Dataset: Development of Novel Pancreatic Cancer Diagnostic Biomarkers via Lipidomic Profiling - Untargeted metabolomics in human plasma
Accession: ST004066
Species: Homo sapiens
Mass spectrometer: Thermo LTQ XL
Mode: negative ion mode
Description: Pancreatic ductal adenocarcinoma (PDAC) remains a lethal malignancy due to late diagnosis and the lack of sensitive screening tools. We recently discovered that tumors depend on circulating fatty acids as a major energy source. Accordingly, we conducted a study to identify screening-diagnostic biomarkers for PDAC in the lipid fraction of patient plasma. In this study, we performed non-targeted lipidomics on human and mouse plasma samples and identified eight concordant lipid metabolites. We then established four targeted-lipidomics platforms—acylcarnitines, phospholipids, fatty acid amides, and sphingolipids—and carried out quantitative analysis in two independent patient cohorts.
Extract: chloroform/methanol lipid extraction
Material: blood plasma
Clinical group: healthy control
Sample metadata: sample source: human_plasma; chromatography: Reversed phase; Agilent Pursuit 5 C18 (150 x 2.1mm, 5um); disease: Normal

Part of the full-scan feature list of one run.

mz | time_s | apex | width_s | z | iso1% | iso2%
242.942 | 1074 | 2.6e5 | 14 | - | - | -
310.930 | 1074 | 1.1e5 | 12 | - | - | -
284.923 | 1074 | 6.2e4 | 6 | - | - | -
216.936 | 1075 | 1.2e5 | 12 | - | - | -
158.978 | 1075 | 4.3e5 | 10 | - | - | -
272.958 | 1075 | 8.5e4 | 4 | - | - | -
148.949 | 1077 | 1.5e5 | 8 | - | - | -
288.936 | 1077 | 1.5e5 | 6 | - | - | -
160.976 | 1077 | 7.8e4 | 8 | - | - | -
262.929 | 1077 | 6.5e4 | 3 | - | - | -
174.956 | 1077 | 6.8e5 | 14 | - | - | -
278.907 | 1077 | 8.5e4 | 4 | - | - | -
304.913 | 1077 | 8.1e4 | 6 | - | - | -
150.947 | 1078 | 6.0e4 | 4 | - | - | -
166.924 | 1079 | 7.9e4 | 18 | - | - | -
191.946 | 1079 | 6.1e4 | 15 | - | - | -
154.898 | 1082 | 5.9e4 | 4 | - | - | -
146.966 | 1084 | 1.1e5 | 88 | - | - | -
154.914 | 1085 | 5.2e4 | 10 | - | - | -
119.947 | 1094 | 1.2e5 | 74 | - | - | -
92.928 | 1094 | 6.6e4 | 64 | - | - | -
343.994 | 1094 | 6.4e4 | 69 | - | - | -
121.944 | 1094 | 4.5e4 | 13 | - | - | -
228.902 | 1094 | 4.3e4 | 3 | - | - | -
94.925 | 1112 | 6.9e4 | 67 | - | - | -
91.004 | 1133 | 2.9e5 | 5 | - | - | -
91.004 | 1149 | 1.9e5 | 5 | - | - | -
91.004 | 1175 | 3.4e5 | 4 | - | - | -
91.004 | 1183 | 1.6e5 | 6 | - | - | -
